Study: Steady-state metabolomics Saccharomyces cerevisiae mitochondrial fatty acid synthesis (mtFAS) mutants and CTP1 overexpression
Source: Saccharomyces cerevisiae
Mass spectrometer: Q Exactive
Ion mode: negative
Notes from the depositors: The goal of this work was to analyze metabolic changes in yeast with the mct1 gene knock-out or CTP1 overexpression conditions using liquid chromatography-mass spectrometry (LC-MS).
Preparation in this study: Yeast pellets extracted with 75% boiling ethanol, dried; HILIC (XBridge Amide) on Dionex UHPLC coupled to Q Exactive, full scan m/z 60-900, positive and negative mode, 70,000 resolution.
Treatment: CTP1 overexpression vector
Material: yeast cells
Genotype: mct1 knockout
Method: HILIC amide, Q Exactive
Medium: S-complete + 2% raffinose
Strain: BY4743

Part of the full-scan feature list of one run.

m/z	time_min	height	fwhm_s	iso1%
305.028	12.60	1.2e6	2	-
205.035	12.61	7.5e6	10	10
664.161	12.61	2.3e6	4	-
115.040	12.61	1.9e6	11	-
277.033	12.61	1.4e6	6	-
207.051	12.61	1.3e6	11	-
409.096	12.62	1.8e6	14	-
721.098	12.62	1.6e6	5	-
111.009	12.63	4.4e6	2	-
356.990	12.63	5.3e6	7	9
241.012	12.63	3.0e6	4	-
322.044	12.64	8.4e6	5	-
457.053	12.64	2.8e6	7	-
357.000	12.64	2.8e6	15	-
527.102	12.64	1.3e6	6	-
111.009	12.65	6.7e6	1	-
482.103	12.65	2.0e6	4	20
445.016	12.65	1.7e6	6	-
128.040	12.66	1.7e6	6	-
282.953	12.67	1.3e6	5	-
275.125	12.68	9.6e6	5	15
471.155	12.68	5.9e6	6	21
401.016	12.68	3.1e6	5	-
154.999	12.68	2.0e6	6	-
257.114	12.69	4.6e6	4	14
297.107	12.69	1.5e6	5	-
469.168	12.69	3.8e6	7	22
117.020	12.69	1.8e6	13	-
568.119	12.69	1.4e6	4	-
178.885	12.70	7.7e6	19	-
284.911	12.70	1.6e6	5	16
242.982	12.70	2.3e6	4	-
662.103	12.70	2.0e6	5	-
78.961	12.70	1.9e6	5	-
455.152	12.70	3.4e6	7	20
358.948	12.70	2.0e6	7	13
212.971	12.70	2.0e6	3	-
164.957	12.71	2.0e6	12	-
128.040	12.74	1.3e6	5	-
141.017	12.75	5.7e6	10	-
604.070	12.75	8.8e6	5	19
456.136	12.75	8.1e6	9	19
368.059	12.76	4.4e6	8	14
127.002	12.76	2.5e6	12	-
447.959	12.77	1.9e6	3	27
394.956	12.77	2.2e6	12	-
498.942	12.77	1.5e6	5	-
412.146	12.77	2.2e6	9	-
281.004	12.77	2.0e6	4	-
327.010	12.77	1.3e6	4	-
378.982	12.78	9.9e6	6	-
87.009	12.78	8.9e6	1	-
191.026	12.78	6.2e6	6	-
220.983	12.78	2.4e6	4	-
541.034	12.78	3.5e6	3	-
160.962	12.79	3.5e6	4	-
519.052	12.79	8.6e6	3	16
129.020	12.79	7.3e6	8	-
168.999	12.79	3.6e6	5	14
168.991	12.79	3.5e6	5	-
138.980	12.79	2.6e6	5	-
378.971	12.79	1.3e6	5	-
199.001	12.80	6.4e6	4	6
535.085	12.80	1.7e6	3	-
96.973	12.80	6.1e6	2	-
230.530	12.80	6.0e6	3	-
428.141	12.81	3.0e6	9	-
260.998	12.81	1.8e6	3	-
721.098	12.81	5.0e6	3	19
462.067	12.81	4.3e6	4	-
448.004	12.81	3.5e6	3	19
883.150	12.81	2.0e6	2	31
147.030	12.81	1.9e6	8	-
447.063	12.81	1.9e6	4	-
350.103	12.81	1.7e6	4	-
87.009	12.81	9.4e6	4	-
669.127	12.81	2.5e6	2	27
785.174	12.81	2.4e6	2	-
683.141	12.81	2.2e6	2	-
639.096	12.81	1.5e6	3	-
623.121	12.82	8.7e6	3	18
525.143	12.82	3.2e6	3	26
497.103	12.82	2.3e6	4	-
617.154	12.82	1.9e6	4	21
499.141	12.82	1.7e6	4	-
643.117	12.82	2.8e6	3	24
661.159	12.82	2.1e6	3	-
631.171	12.83	5.2e6	3	23
587.123	12.83	1.8e6	3	22
645.186	12.83	5.8e6	3	27
482.614	12.83	3.9e6	3	-
84.802	12.83	2.8e6	4	-
647.144	12.83	1.7e6	4	-
503.234	12.83	1.3e6	1	-
765.167	12.84	2.1e6	2	36
289.115	12.84	1.6e6	3	-
275.017	12.84	4.0e6	5	-
485.994	12.84	1.9e6	4	-
716.677	12.84	1.7e6	3	67
604.148	12.85	5.0e6	12	-
968.763	12.85	3.2e6	3	48
74.007	12.85	1.4e6	6	-
689.155	12.85	3.6e6	3	28
320.985	12.85	1.4e6	4	-
483.117	12.85	1.3e6	4	-
487.992	12.85	1.3e6	3	-
151.985	12.85	2.6e6	7	-
120.013	12.86	8.9e6	8	-
969.263	12.86	2.6e6	2	-
732.196	12.86	1.6e6	4	-
553.178	12.86	1.4e6	7	-
503.102	12.87	5.0e6	10	-
427.075	12.87	2.8e6	14	-
563.138	12.87	1.7e6	2	-
555.125	12.87	2.3e6	8	-
672.059	12.87	2.0e6	2	-
636.198	12.88	3.8e6	8	-
621.097	12.88	3.1e6	10	-
549.212	12.88	2.8e6	2	-
111.927	12.88	2.9e6	7	-
112.038	12.88	1.4e6	9	-
554.122	12.89	7.7e6	9	-
661.194	12.89	2.0e6	8	-
125.792	12.89	5.5e6	9	-
113.025	12.89	4.1e6	2	-
605.194	12.90	3.6e6	7	-
568.163	12.90	2.7e6	9	-
502.786	12.90	2.5e6	8	-
592.177	12.90	2.3e6	8	-
89.023	12.90	2.0e6	9	-
540.142	12.90	1.0e7	10	-
503.538	12.90	2.5e6	10	-
119.033	12.90	1.3e6	5	-
632.204	12.91	1.0e7	8	-
507.170	12.91	4.5e6	9	-
398.131	12.91	1.9e6	11	-
542.140	12.91	4.2e6	8	-
272.089	12.91	1.8e6	6	-
1011.342	12.91	1.4e6	8	-
608.204	12.91	1.3e6	9	-
1008.280	12.91	1.3e6	7	-
567.162	12.92	7.5e6	8	-
579.178	12.92	3.5e6	7	-
503.548	12.92	2.4e6	9	-
649.183	12.92	1.6e6	6	-
126.043	12.92	1.3e6	9	-
503.113	12.92	1.0e7	9	-
112.040	12.92	3.0e6	8	-
502.777	12.92	2.4e6	10	-
83.014	12.92	1.3e6	6	-
552.175	12.92	7.0e6	9	-
111.929	12.92	6.7e6	7	-
1010.340	12.92	5.9e6	9	-
591.179	12.92	5.5e6	8	-
658.231	12.93	5.6e6	8	30
577.161	12.93	4.6e6	6	-
633.208	12.93	3.0e6	6	-
647.205	12.93	2.8e6	4	-
119.035	12.93	2.5e6	7	-
650.215	12.93	2.2e6	9	-
503.223	12.93	4.1e6	2	-
622.220	12.93	2.0e6	7	-
621.187	12.93	1.9e6	8	-
601.159	12.94	2.7e6	1	-
531.156	12.94	2.1e6	7	-
113.025	12.94	5.7e6	2	-
563.124	12.94	2.7e6	9	-
71.014	12.94	2.7e6	4	-
503.233	12.95	2.3e6	4	-
305.570	12.95	1.7e6	4	-
605.150	12.95	1.5e6	2	-
402.995	12.95	1.0e7	9	14
607.183	12.95	2.4e6	7	-
304.061	12.95	2.2e6	9	-
593.157	12.95	2.9e6	9	-
603.088	12.96	2.8e6	6	-
113.025	12.96	7.8e6	2	-
305.069	12.96	4.7e6	7	-
601.088	12.96	1.9e6	6	-
602.193	12.97	1.4e6	12	-
184.986	12.98	2.6e6	4	-
756.659	12.98	2.0e6	4	54
421.076	12.98	4.2e6	7	-
96.973	12.98	1.8e6	3	-
925.245	12.99	1.0e7	5	66
89.025	12.99	6.6e6	6	-
143.035	12.99	6.0e6	43	-
673.160	12.99	3.0e6	6	-
83.014	12.99	2.1e6	3	-
222.070	12.99	1.6e6	15	-
141.020	12.99	1.6e6	6	-
515.560	12.99	1.9e6	3	-
263.475	12.99	1.4e6	6	-
207.051	13.00	3.9e6	23	-
119.035	13.00	2.5e6	4	-
243.044	13.00	2.0e6	9	-
288.081	13.00	1.8e6	12	-
647.144	13.00	1.8e6	7	-
85.030	13.00	4.3e6	4	-
305.088	13.00	2.6e6	16	-
96.973	13.00	2.6e6	2	-
131.035	13.00	2.2e6	34	-
762.208	13.00	1.5e6	12	-
241.012	13.01	6.0e6	7	-
843.158	13.01	4.1e6	5	38
585.166	13.01	3.0e6	7	23
333.083	13.02	2.4e6	10	-
571.149	13.02	2.3e6	7	22
402.011	13.02	5.6e6	6	13
71.015	13.02	2.9e6	2	-
505.989	13.02	4.1e6	6	-
587.124	13.02	2.0e6	5	-
369.104	13.02	1.8e6	18	27
119.035	13.02	1.8e6	1	-
347.098	13.02	1.5e6	10	-
101.025	13.03	8.3e6	8	6
71.014	13.03	4.7e6	4	-
368.999	13.03	1.4e6	6	-
545.166	13.03	1.3e6	7	-
323.098	13.03	5.7e6	39	-
73.029	13.03	1.7e6	46	-
661.160	13.03	1.5e6	7	-
154.063	13.04	3.0e6	24	-
191.027	13.04	2.4e6	4	-
87.009	13.04	5.3e6	23	-
130.088	13.04	4.1e6	12	-
129.020	13.04	3.5e6	45	-
112.013	13.04	2.2e6	8	-
139.004	13.04	1.3e6	32	-
346.056	13.05	1.6e6	34	-
113.025	13.05	6.4e6	2	-
89.025	13.05	5.9e6	14	-
119.035	13.05	1.8e6	8	-
360.971	13.05	1.4e6	9	-
134.048	13.06	5.0e6	13	7
173.009	13.06	4.7e6	17	-
85.030	13.06	4.3e6	13	-
193.024	13.06	1.4e6	13	-
73.030	13.06	1.3e6	2	-
482.961	13.06	3.5e6	6	-
376.945	13.06	1.5e6	11	-
439.087	13.06	5.0e6	6	-
387.115	13.06	2.3e6	6	-
401.130	13.06	1.4e6	4	-
113.025	13.07	6.3e6	3	-
125.025	13.07	5.5e6	60	-
191.027	13.07	2.1e6	6	-
88.041	13.07	1.8e6	65	-
134.028	13.08	3.6e6	7	17
383.120	13.09	2.0e6	15	-
176.936	13.10	2.4e6	24	-
112.013	13.10	1.5e6	2	-
95.014	13.10	1.4e6	54	-
191.027	13.11	1.9e6	6	-
101.025	13.12	8.0e6	11	-
481.977	13.12	1.4e6	5	14
113.025	13.14	5.9e6	41	-
106.041	13.15	1.7e6	1	-
83.014	13.16	1.7e6	2	-
582.144	13.17	1.3e6	6	24
521.983	13.18	1.5e6	7	-
83.014	13.19	1.7e6	3	-
665.215	13.20	8.1e6	18	-
106.041	13.21	2.1e6	1	-
666.219	13.22	2.2e6	17	28
112.013	13.22	1.5e6	18	-
130.088	13.23	3.7e6	12	-
354.609	13.23	1.3e6	6	-
682.219	13.24	2.1e6	7	37
134.048	13.25	3.0e6	44	-
141.020	13.27	2.5e6	60	-
340.605	13.27	1.3e6	6	-
83.014	13.27	1.7e6	3	-
83.014	13.29	1.5e6	4	-
230.126	13.31	1.3e6	10	-
83.014	13.37	1.5e6	2	-
202.120	13.41	3.1e6	9	10
196.895	13.42	3.8e6	111	-
178.885	13.43	4.6e6	110	-
85.030	13.45	2.9e6	1	-
133.015	13.45	2.6e6	29	-
130.088	13.46	3.1e6	7	-
133.015	13.47	2.5e6	9	-
83.014	13.49	1.3e6	2	-
78.959	13.49	9.8e6	1	-
78.959	13.53	1.0e7	2	-
130.088	13.55	3.1e6	8	-
85.030	13.55	2.9e6	1	-
665.215	13.55	8.3e6	8	29
763.189	13.55	1.8e6	8	-
78.959	13.58	9.4e6	3	-
469.204	13.58	1.9e6	10	-
106.041	13.58	1.7e6	3	-
78.959	13.61	9.0e6	2	-
438.103	13.63	3.8e6	12	-
133.015	13.63	2.5e6	2	-
340.125	13.63	1.3e6	12	-
78.959	13.63	8.6e6	1	-
124.041	13.63	2.2e6	65	-
130.088	13.67	2.7e6	2	-
133.015	13.67	2.5e6	8	-
78.959	13.67	8.9e6	3	-
85.030	13.67	2.6e6	1	-
96.970	13.68	9.9e6	4	-
497.210	13.70	2.1e6	12	23
78.959	13.71	8.8e6	2	-
130.088	13.71	2.8e6	9	-
116.929	13.71	2.3e6	31	-
116.929	13.73	2.1e6	1	-
78.959	13.75	8.7e6	2	-
133.015	13.77	2.4e6	8	-
78.959	13.81	7.9e6	1	-
78.959	13.82	7.4e6	2	-
78.959	13.84	7.7e6	2	-
469.204	13.86	2.4e6	22	-
412.146	13.91	1.9e6	8	18
762.206	13.92	3.2e6	8	29
710.237	13.92	1.8e6	7	-
96.970	13.94	7.7e6	2	-
130.088	13.96	2.6e6	26	-
78.959	13.97	7.0e6	5	-
96.970	14.01	7.7e6	2	-
78.959	14.01	7.0e6	2	-
78.959	14.04	6.8e6	3	-
96.970	14.06	7.4e6	9	-
96.960	14.06	8.8e6	34	-
78.959	14.10	6.8e6	2	-
78.959	14.13	6.6e6	2	-
87.009	14.16	2.0e6	2	-
96.970	14.18	7.0e6	4	-
124.041	14.19	1.7e6	2	-
78.959	14.20	6.3e6	4	-
124.041	14.24	2.1e6	40	-
101.025	14.24	3.0e6	51	-
96.970	14.29	6.7e6	1	-
78.959	14.32	5.8e6	1	-
78.959	14.34	5.9e6	4	-
130.088	14.34	2.1e6	26	-
106.041	14.39	2.5e6	2	6
78.959	14.39	5.4e6	1	-
96.970	14.49	6.0e6	9	-
78.959	14.53	5.5e6	9	-
96.960	14.54	6.3e6	14	-
96.970	14.62	5.6e6	4	-
116.929	14.69	3.6e6	83	-
78.959	14.70	5.0e6	3	-
134.895	14.71	1.8e6	95	-
78.959	14.74	4.6e6	1	-
96.960	14.76	5.6e6	3	-
78.959	14.76	5.0e6	4	-
96.960	14.80	5.4e6	8	-
78.959	14.85	5.0e6	2	-
130.088	14.86	1.7e6	4	-
96.970	14.89	5.3e6	2	-
130.088	14.89	1.9e6	2	-
78.959	14.89	4.8e6	2	-
96.960	14.97	4.6e6	3	-
78.959	14.98	4.7e6	4	-
124.041	14.99	1.8e6	10	-
78.959	15.02	4.9e6	3	-
96.970	15.03	5.7e6	7	-
134.895	15.03	1.8e6	17	-
96.970	15.04	5.7e6	2	-
78.959	15.05	4.4e6	1	-
96.960	15.07	4.3e6	5	-
96.970	15.07	5.8e6	1	-
130.088	15.08	1.9e6	13	-
124.041	15.08	1.7e6	3	-
78.959	15.11	5.1e6	3	-
125.025	15.11	1.7e6	4	-
78.959	15.12	4.7e6	1	-
124.041	15.13	1.8e6	3	-
130.088	15.13	1.6e6	2	-
85.030	15.13	1.6e6	3	-
78.959	15.14	5.2e6	2	-
130.088	15.16	1.6e6	2	-
96.970	15.16	6.0e6	5	-
78.959	15.18	5.4e6	3	-
125.025	15.18	1.7e6	2	-
96.970	15.18	6.1e6	1	-
124.041	15.19	1.8e6	6	-
134.895	15.20	1.4e6	2	-
96.970	15.21	6.5e6	2	-
191.026	15.21	1.7e6	23	-
78.959	15.21	5.3e6	2	-
125.025	15.21	1.7e6	2	-
96.970	15.23	6.6e6	1	-
130.088	15.23	1.9e6	4	-
78.959	15.24	5.5e6	3	-
125.025	15.25	1.8e6	10	-
115.004	15.26	1.7e6	3	-
194.906	15.26	3.0e6	4	-
217.119	15.32	2.3e6	13	-
471.209	15.32	1.5e6	10	-
114.056	15.34	1.6e6	11	-
96.970	15.35	8.9e6	7	-
369.198	15.35	3.3e6	13	-
308.155	15.35	1.7e6	9	-
695.440	15.35	2.7e6	9	36
385.172	15.35	2.3e6	12	15
